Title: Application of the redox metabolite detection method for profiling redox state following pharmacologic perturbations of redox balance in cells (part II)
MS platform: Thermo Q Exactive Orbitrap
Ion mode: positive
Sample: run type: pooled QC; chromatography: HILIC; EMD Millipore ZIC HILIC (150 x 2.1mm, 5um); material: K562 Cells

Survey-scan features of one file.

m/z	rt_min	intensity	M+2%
137.065	13.28	1.2e5	-
212.091	13.28	1.1e5	-
659.517	13.28	1.0e5	-
487.213	13.28	9.9e4	-
933.830	13.28	9.3e4	-
857.267	13.28	7.8e4	-
448.363	13.28	6.0e4	-
220.925	13.28	5.6e4	-
139.018	13.28	5.3e4	-
186.912	13.28	4.9e4	-
128.953	13.32	1.8e5	-
217.950	13.32	6.1e4	-
203.006	13.32	6.0e4	-
169.133	13.32	5.7e4	-
162.929	13.35	5.1e4	-
714.642	13.39	8.0e5	-
714.725	13.39	7.8e5	-
884.524	13.39	7.5e4	-
779.972	13.39	6.1e4	-
139.078	13.39	5.9e4	-
166.107	13.39	5.8e4	-
146.160	13.39	5.8e4	-
251.185	13.39	5.0e4	-
146.171	13.39	4.9e4	-
659.747	13.42	3.2e5	-
138.068	13.42	2.1e5	-
779.791	13.42	1.9e5	-
255.097	13.42	9.9e4	-
714.558	13.46	5.9e5	-
714.475	13.46	3.9e5	-
137.065	13.46	2.0e5	-
177.958	13.46	5.5e4	-
355.154	13.50	5.8e5	-
779.699	13.50	3.0e5	-
289.053	13.50	2.9e5	-
659.669	13.50	2.8e5	-
779.335	13.50	2.2e5	-
251.000	13.50	1.6e5	-
710.507	13.50	1.2e5	-
670.102	13.50	1.1e5	-
612.621	13.50	1.1e5	-
225.052	13.50	1.1e5	-
387.030	13.50	9.1e4	-
147.106	13.50	8.6e4	-
409.012	13.50	8.2e4	-
127.061	13.50	7.8e4	-
305.018	13.50	6.6e4	-
278.202	13.50	5.9e4	-
191.076	13.53	7.6e5	-
714.808	13.53	6.5e5	-
659.824	13.53	3.2e5	-
779.517	13.53	3.0e5	-
779.882	13.53	2.7e5	-
659.901	13.53	2.4e5	-
779.426	13.53	2.1e5	-
399.144	13.53	2.1e5	-
147.106	13.53	2.1e5	-
311.035	13.53	1.8e5	-
189.134	13.53	1.7e5	-
226.086	13.53	1.7e5	-
137.076	13.53	1.6e5	-
659.593	13.53	1.6e5	-
147.162	13.53	1.4e5	-
612.765	13.53	1.3e5	-
359.163	13.53	1.3e5	-
137.076	13.53	1.3e5	-
659.514	13.53	1.0e5	-
210.108	13.53	9.2e4	-
220.133	13.53	9.0e4	-
315.187	13.53	8.9e4	-
212.084	13.53	8.8e4	-
429.141	13.53	8.4e4	-
185.069	13.53	6.5e4	-
238.180	13.53	5.4e4	-
147.066	13.53	5.3e4	-
177.091	13.53	5.0e4	-
137.028	13.53	4.9e4	-
84.081	13.57	7.7e5	-
129.102	13.57	7.0e5	-
148.110	13.57	2.5e5	-
293.217	13.57	1.7e5	-
857.468	13.57	1.5e5	-
331.165	13.57	1.5e5	-
235.169	13.57	1.0e5	-
212.105	13.57	8.4e4	-
283.036	13.57	8.2e4	-
213.094	13.57	7.5e4	-
710.649	13.57	7.3e4	-
509.090	13.57	6.8e4	-
353.146	13.57	6.3e4	-
189.081	13.57	6.2e4	-
154.123	13.57	5.7e4	-
267.112	13.57	5.7e4	-
159.168	13.57	5.4e4	-
191.102	13.57	5.3e4	-
177.109	13.57	5.2e4	-
155.127	13.61	9.4e5	-
714.892	13.61	7.2e5	-
218.186	13.61	5.8e5	-
137.103	13.61	4.7e5	-
779.608	13.61	4.2e5	-
659.978	13.61	2.9e5	-
857.369	13.61	2.5e5	-
147.119	13.61	1.7e5	-
137.067	13.61	1.2e5	-
360.032	13.61	1.1e5	-
212.087	13.61	8.1e4	-
512.146	13.61	7.5e4	-
366.214	13.61	6.4e4	-
206.055	13.61	6.4e4	-
487.108	13.61	5.9e4	-
502.001	13.61	5.7e4	-
229.074	13.61	4.8e4	-
130.050	13.64	4.8e5	-
367.134	13.64	4.4e5	-
468.182	13.64	4.3e5	-
276.071	13.64	1.4e5	-
286.055	13.64	1.3e5	-
258.060	13.64	8.4e4	-
506.128	13.64	7.4e4	-
391.283	13.64	7.0e4	-
485.999	13.64	6.8e4	-
555.145	13.64	6.7e4	-
257.153	13.64	6.7e4	-
933.662	13.64	6.6e4	-
400.243	13.64	5.2e4	-
304.066	13.68	5.2e5	-
366.040	13.68	4.1e5	-
715.059	13.68	2.4e5	-
665.127	13.68	1.6e5	-
231.069	13.68	1.2e5	-
933.831	13.68	9.6e4	-
687.110	13.68	8.9e4	-
779.974	13.68	7.7e4	-
219.189	13.68	6.9e4	-
148.060	13.68	6.7e4	-
174.124	13.68	6.5e4	-
146.159	13.68	6.4e4	-
251.185	13.68	5.8e4	-
194.045	13.68	5.2e4	-
464.018	13.72	1.7e5	-
388.022	13.72	1.0e5	-
233.124	13.72	9.1e4	-
209.075	13.72	7.0e4	-
988.526	13.72	5.5e4	-
128.071	13.75	9.2e4	-
169.122	13.75	6.8e4	-
132.065	13.75	6.1e4	-
218.984	13.79	8.3e4	-
203.006	13.79	5.8e4	-
164.930	13.82	2.0e5	-
262.906	13.82	9.6e4	-
143.039	13.82	9.5e4	-
384.966	13.82	5.3e4	-
172.169	13.82	5.3e4	-
128.953	13.86	2.6e5	-
186.912	13.86	6.2e4	-
162.929	13.86	5.8e4	-
434.334	13.86	5.5e4	-
180.086	13.86	5.5e4	-
198.905	13.86	5.4e4	-
202.921	13.86	5.2e4	-
177.957	13.86	4.9e4	-
236.998	13.86	4.8e4	-
660.055	13.90	1.8e5	-
266.966	13.90	1.1e5	-
183.078	13.90	1.0e5	-
215.223	13.90	9.6e4	-
610.182	13.90	6.9e4	-
120.056	13.90	6.4e4	-
414.005	13.90	6.2e4	-
536.007	13.90	5.4e4	-
101.060	13.90	5.1e4	-
123.117	13.90	5.1e4	-
149.060	13.90	5.0e4	-
317.059	13.93	2.8e5	-
70.065	13.93	2.2e5	-
779.881	13.93	1.4e5	-
241.064	13.93	8.1e4	-
175.093	13.93	7.6e4	-
250.188	13.93	5.8e4	-
295.077	13.97	2.4e5	-
203.223	13.97	2.1e5	-
100.112	13.97	7.5e4	-
139.112	13.97	5.2e4	-
415.176	14.01	1.9e5	-
119.085	14.01	1.6e5	-
231.076	14.01	1.2e5	-
234.185	14.01	1.2e5	-
328.011	14.01	8.0e4	-
311.042	14.01	7.1e4	-
135.080	14.01	6.9e4	-
331.001	14.04	3.0e5	-
179.090	14.04	2.8e5	-
179.106	14.04	1.8e5	-
213.066	14.04	1.6e5	-
665.280	14.04	1.3e5	-
159.117	14.04	1.0e5	-
779.515	14.08	3.5e5	-
621.191	14.08	2.9e5	-
